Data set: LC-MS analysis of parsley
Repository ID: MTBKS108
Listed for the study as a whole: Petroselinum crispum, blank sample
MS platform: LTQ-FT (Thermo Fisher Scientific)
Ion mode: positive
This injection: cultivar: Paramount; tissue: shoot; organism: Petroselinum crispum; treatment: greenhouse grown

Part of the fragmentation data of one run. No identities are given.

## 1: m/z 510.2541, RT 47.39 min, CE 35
202.9631: 13; 263.9499: 20; 285.1683: 9
307.0175: 12; 320.8050: 18; 328.9509: 8
334.1578: 8; 345.1456: 11; 346.0242: 8
348.1276: 7; 374.4399: 9; 394.2242: 5
421.5069: 19; 424.0551: 6; 444.4729: 7
446.3877: 6; 450.2289: 27; 452.3321: 10
464.0519: 17; 465.0485: 8; 466.9722: 10
478.0370: 7; 482.4995: 9; 483.3708: 8
492.2918: 100; 493.3213: 49; 495.2093: 11
501.8646: 10

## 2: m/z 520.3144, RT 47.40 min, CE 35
191.0017: 8; 235.0383: 11; 279.0028: 9
323.0206: 6; 367.0740: 6; 442.8161: 3
484.9628: 100

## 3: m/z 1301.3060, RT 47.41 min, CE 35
556.8109: 88; 589.4432: 33; 1073.7451: 100
1215.8179: 58; 1269.7052: 54; 1283.5406: 72

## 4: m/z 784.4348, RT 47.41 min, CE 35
234.9754: 10; 247.0146: 3; 248.9903: 9
271.0242: 6; 272.0681: 4; 279.1193: 9
293.0136: 7; 323.1291: 10; 334.8986: 5
336.9365: 10; 365.1502: 3; 367.0015: 11
381.0042: 9; 411.0808: 3; 423.1006: 3
424.9910: 5; 468.9085: 3; 511.0384: 3
519.1222: 8; 520.1129: 11; 555.1037: 4
643.0140: 4; 652.0953: 9; 689.1780: 4
702.9666: 7; 730.3098: 14; 731.0477: 100
766.2511: 11

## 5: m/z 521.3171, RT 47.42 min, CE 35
190.9996: 6; 192.0157: 4; 234.9733: 7
236.0202: 6; 278.9876: 3; 280.0426: 5
324.1119: 5; 367.1123: 3; 368.0425: 5
444.0421: 3; 485.3358: 12; 486.0422: 100

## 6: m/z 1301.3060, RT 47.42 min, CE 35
448.4966: 31; 597.1315: 68; 705.1390: 24
1016.7166: 31; 1083.9425: 78; 1256.1713: 100
1283.6975: 44

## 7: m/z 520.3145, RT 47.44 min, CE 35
190.9990: 10; 235.0523: 12; 279.0175: 7
323.1414: 4; 367.0158: 6; 442.9887: 2
484.9940: 100

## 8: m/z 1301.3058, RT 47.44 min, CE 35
608.3818: 35; 668.6292: 100; 1083.1913: 32
1172.9948: 72

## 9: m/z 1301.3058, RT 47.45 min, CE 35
778.4214: 32; 872.3398: 25; 890.1299: 21
903.5863: 100; 951.1877: 21; 1035.7693: 89
1124.5935: 46; 1139.7328: 41; 1141.2515: 34

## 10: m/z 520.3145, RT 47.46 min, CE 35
190.9671: 6; 192.0691: 4; 235.0321: 7
236.0750: 6; 273.0461: 2; 278.9346: 4
280.0270: 4; 324.0445: 4; 366.0143: 2
367.0319: 3; 368.1210: 5; 443.9443: 3
485.4337: 28; 486.1170: 100

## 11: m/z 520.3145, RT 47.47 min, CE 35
178.9187: 2; 191.0244: 9; 235.0200: 11
279.0060: 8; 321.0605: 2; 323.0254: 6
366.9055: 6; 442.7899: 3; 484.9838: 100

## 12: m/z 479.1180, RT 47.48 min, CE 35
317.0963: 100; 461.2103: 6

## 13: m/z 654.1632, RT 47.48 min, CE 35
271.0659: 84; 272.1106: 100; 273.0914: 62
274.1368: 35; 433.1937: 11; 434.1135: 22
435.1315: 21; 436.1539: 36; 491.2230: 3
492.1902: 8; 520.1130: 2; 522.2206: 6
636.2729: 3

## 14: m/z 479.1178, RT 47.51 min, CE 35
317.0984: 100; 461.0764: 6

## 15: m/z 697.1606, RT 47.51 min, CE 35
302.0513: 8; 317.1051: 100; 565.0711: 62

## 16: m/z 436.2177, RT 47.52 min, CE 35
156.1055: 11; 176.8899: 7; 188.1847: 16
255.1474: 11; 256.1372: 7; 260.2726: 27
270.1989: 13; 272.0233: 100; 273.2968: 34
274.2785: 33; 306.8440: 10; 313.1998: 12
325.3825: 21; 328.2509: 10; 336.2672: 8
340.8492: 8; 361.1183: 14; 362.2830: 8
375.1848: 7; 376.2278: 8; 377.4118: 12
378.4050: 16; 392.3625: 31; 394.2769: 37
408.3728: 13; 409.2450: 9; 413.4015: 8
418.3163: 92

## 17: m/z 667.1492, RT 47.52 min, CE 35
271.0357: 24; 287.1363: 24; 308.9733: 3
353.0905: 3; 517.0432: 3; 519.1119: 8
535.1817: 23; 605.1953: 3; 649.1624: 100
650.2503: 6

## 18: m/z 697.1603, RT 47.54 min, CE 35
302.1141: 8; 317.1226: 100; 565.0265: 57

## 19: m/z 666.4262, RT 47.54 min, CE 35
221.0116: 3; 265.0164: 3; 309.1139: 5
353.2078: 3; 397.1534: 3; 441.2104: 2
561.2442: 3; 605.2458: 3; 649.1475: 100

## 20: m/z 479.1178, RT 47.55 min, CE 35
317.0739: 100; 461.2005: 3

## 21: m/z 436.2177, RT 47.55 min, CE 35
177.1553: 10; 192.8340: 12; 195.2501: 13
242.1336: 7; 255.2475: 12; 259.0119: 7
271.2033: 13; 272.2444: 22; 273.0641: 13
274.1516: 32; 283.9347: 17; 291.1181: 15
301.0775: 8; 331.2523: 12; 361.0681: 11
367.0101: 8; 376.1170: 12; 389.1276: 14
390.2512: 24; 392.2541: 17; 393.3672: 42
394.3752: 22; 395.3859: 12; 401.1020: 11
408.3012: 19; 418.3127: 100; 419.2823: 19
421.1597: 12

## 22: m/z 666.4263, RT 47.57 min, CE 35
264.9393: 3; 309.0748: 3; 353.0682: 4
397.2639: 2; 441.1962: 2; 605.1106: 3
649.1270: 100

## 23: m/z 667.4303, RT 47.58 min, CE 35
265.0603: 3; 271.0823: 12; 287.1397: 10
309.0504: 3; 353.0394: 2; 397.1387: 2
517.2843: 2; 519.1788: 4; 535.1806: 11
561.2619: 2; 605.1885: 3; 649.1920: 100
650.3100: 13

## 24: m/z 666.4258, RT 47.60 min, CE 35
221.0336: 3; 265.0402: 3; 309.1924: 4
353.1805: 3; 397.1086: 3; 441.1478: 2
561.0644: 3; 605.2563: 3; 649.1874: 100

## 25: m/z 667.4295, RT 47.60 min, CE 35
265.1103: 3; 271.0613: 10; 287.0438: 7
309.1071: 4; 353.1973: 3; 397.1585: 2
441.1576: 2; 519.2635: 3; 535.0800: 7
605.2468: 3; 649.2204: 100; 650.3203: 15

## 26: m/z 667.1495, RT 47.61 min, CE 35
265.1087: 2; 271.1561: 7; 287.0547: 5
309.0551: 3; 353.0121: 3; 519.2018: 3
535.0831: 4; 605.2515: 3; 649.1473: 100
650.3162: 8

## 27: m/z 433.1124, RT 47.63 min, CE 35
271.0400: 100

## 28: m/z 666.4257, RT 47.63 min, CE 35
265.0948: 2; 271.1078: 9; 287.1555: 6
309.0971: 3; 353.2157: 3; 397.1428: 3
441.1033: 2; 517.2183: 2; 519.2114: 3
535.1169: 6; 561.2272: 2; 605.2545: 2
649.2205: 100; 650.2462: 16

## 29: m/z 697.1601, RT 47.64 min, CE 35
302.0530: 7; 303.0895: 2; 317.0997: 100
318.1030: 24; 565.0154: 55; 566.0386: 25

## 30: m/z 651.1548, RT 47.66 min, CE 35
271.0431: 100; 272.1386: 72; 433.0845: 15
434.1724: 23; 490.2468: 4; 519.1143: 13
520.1148: 23; 566.1066: 3

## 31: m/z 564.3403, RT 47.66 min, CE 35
191.0468: 14; 234.9434: 15; 278.8647: 10
322.9313: 8; 365.2264: 2; 367.0652: 9
411.0016: 6; 487.0072: 2; 529.0073: 100

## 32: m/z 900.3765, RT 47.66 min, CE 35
261.1413: 14; 275.1322: 12; 277.1315: 5
282.2704: 4; 286.1541: 4; 312.2358: 10
330.2318: 100; 390.2310: 13; 399.2539: 4
422.2605: 5; 456.1721: 4; 464.3060: 7
465.2892: 11; 491.3560: 6; 507.1744: 8
535.2264: 10; 580.3270: 21; 604.2755: 11
606.3109: 15; 701.1690: 4; 716.1508: 59
719.3699: 5; 758.3899: 18; 785.3419: 31
813.2763: 25; 864.4318: 4; 882.3086: 21
883.3378: 7

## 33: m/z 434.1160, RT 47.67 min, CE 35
270.9905: 42; 272.1033: 100

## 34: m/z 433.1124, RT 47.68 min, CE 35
271.0258: 100

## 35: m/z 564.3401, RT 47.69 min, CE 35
191.0184: 13; 234.9756: 17; 279.1039: 10
322.9406: 9; 367.0919: 8; 410.9882: 4
528.9969: 100

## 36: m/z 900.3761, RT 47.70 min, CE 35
261.0529: 14; 275.0541: 11; 277.1364: 4
286.1050: 4; 312.1470: 7; 330.1174: 100
390.1249: 14; 422.1583: 6; 456.2795: 6
464.2226: 4; 465.3387: 10; 491.3190: 6
507.2172: 9; 535.1870: 12; 562.1562: 4
577.3201: 5; 580.3365: 26; 604.1949: 12
606.2667: 16; 715.6851: 4; 716.3027: 63
719.1548: 7; 758.3900: 16; 785.2887: 32
813.3259: 26; 864.2833: 3; 882.2642: 20
883.4084: 8

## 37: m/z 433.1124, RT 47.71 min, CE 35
271.0644: 100

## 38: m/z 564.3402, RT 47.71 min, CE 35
191.0312: 15; 235.0191: 18; 278.9661: 13
322.9144: 9; 365.0271: 3; 366.9921: 11
411.0845: 8; 487.0757: 2; 528.4129: 13
529.0306: 100

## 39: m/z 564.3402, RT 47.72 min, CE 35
191.1613: 8; 235.0049: 12; 271.1178: 30
278.9323: 8; 322.9225: 7; 366.9186: 7
410.9973: 5; 433.0751: 15; 486.9162: 3
528.9908: 100; 530.1452: 9

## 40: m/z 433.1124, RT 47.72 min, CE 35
271.0736: 50; 272.0802: 100

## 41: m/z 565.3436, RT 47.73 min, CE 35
191.0352: 9; 235.0306: 13; 271.0996: 14
278.9891: 8; 322.9447: 6; 367.0523: 7
410.9871: 5; 433.1418: 8; 486.9888: 2
528.9681: 100; 530.0766: 5

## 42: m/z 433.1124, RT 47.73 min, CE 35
271.0816: 47; 272.0357: 100

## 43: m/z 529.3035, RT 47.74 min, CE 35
178.9019: 11; 189.0403: 24; 190.9919: 100
232.9921: 12; 234.9763: 68; 263.2044: 5
277.0451: 14; 278.9406: 33; 281.1512: 5
293.2410: 5; 321.1639: 13; 323.1118: 14
335.2704: 5; 337.1705: 5; 367.0729: 40
397.3112: 7; 410.8715: 11; 428.0437: 7
439.2401: 7; 468.9301: 15; 470.8687: 9
483.3281: 12; 485.3294: 30; 487.4471: 19
488.1274: 38; 497.4591: 14; 504.0864: 6
511.2368: 65

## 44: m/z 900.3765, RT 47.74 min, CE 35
261.1079: 16; 275.0136: 10; 277.1598: 6
286.2295: 4; 294.1739: 5; 300.1483: 5
312.2118: 8; 321.2592: 4; 330.1237: 100
390.1947: 12; 422.0844: 7; 464.2385: 4
465.1805: 11; 491.2285: 6; 507.2093: 9
535.0915: 10; 577.2417: 5; 580.2944: 24
604.3266: 13; 606.2321: 16; 716.2276: 65
719.2980: 10; 758.2798: 18; 785.2468: 35
813.3069: 23; 864.3133: 5; 882.1888: 19
883.4025: 10

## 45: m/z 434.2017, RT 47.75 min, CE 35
271.0756: 43; 272.0663: 100

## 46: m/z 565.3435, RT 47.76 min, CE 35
190.9396: 10; 235.0064: 13; 271.1253: 7
278.9557: 8; 322.9706: 7; 367.0518: 7
410.9237: 5; 433.1038: 4; 486.8561: 3
528.9990: 100; 530.0283: 6

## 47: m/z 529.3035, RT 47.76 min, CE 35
189.1505: 20; 190.9817: 87; 235.0858: 100
278.8738: 23; 320.7166: 14; 321.3488: 15
344.1157: 11; 367.1223: 23; 387.0904: 14
390.3266: 11; 397.1564: 22; 397.9319: 15
409.1997: 11; 410.9832: 10; 467.2556: 16
469.3868: 19; 474.2685: 13; 483.0005: 14
485.1442: 47; 486.9970: 17; 488.0984: 76
489.0146: 28; 497.0236: 10; 498.5999: 17
500.9223: 10; 502.1130: 13; 505.5434: 10
511.2813: 98

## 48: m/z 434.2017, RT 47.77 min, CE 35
271.0661: 43; 272.0759: 100

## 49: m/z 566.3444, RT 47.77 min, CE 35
190.9918: 11; 192.0298: 7; 193.0121: 6
235.0865: 11; 235.9528: 9; 237.0777: 8
271.0649: 31; 272.1755: 43; 279.1253: 6
280.0332: 6; 281.0602: 6; 322.9877: 6
324.0182: 5; 325.0860: 4; 366.3828: 3
367.1708: 4; 368.1335: 5; 369.1617: 5
404.2266: 3; 411.1113: 3; 412.1035: 6
413.0484: 4; 433.0681: 7; 434.1896: 31
487.9546: 3; 529.5854: 28; 530.1859: 77
531.0589: 100

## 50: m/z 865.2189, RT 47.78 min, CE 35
270.9058: 15; 333.1520: 12; 404.2587: 10
433.0214: 11; 453.0132: 11; 472.4991: 15
599.3693: 18; 657.3105: 16; 662.4871: 26
667.5005: 19; 670.6927: 12; 680.5447: 9
686.3861: 10; 689.5016: 100; 710.8157: 23
717.8831: 27; 734.3220: 17; 736.5574: 22
741.7845: 15; 757.3994: 9; 783.0160: 49
789.6223: 21; 831.2476: 22; 832.8829: 9
837.2199: 10; 846.6349: 64; 847.4523: 68
848.7487: 11

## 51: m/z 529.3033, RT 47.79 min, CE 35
161.0389: 5; 188.9791: 29; 190.9960: 100
196.9903: 5; 232.9657: 12; 234.9483: 76
277.0563: 12; 279.0837: 22; 321.0361: 13
322.9745: 21; 355.0237: 5; 367.2639: 14
369.2470: 10; 397.1800: 14; 410.6591: 10
421.8491: 6; 425.0741: 7; 437.2007: 7
452.2130: 11; 469.1388: 8; 485.2979: 9
486.5458: 14; 487.9758: 50; 488.8137: 11
493.3052: 8; 511.2983: 58; 512.4129: 8
519.6959: 8
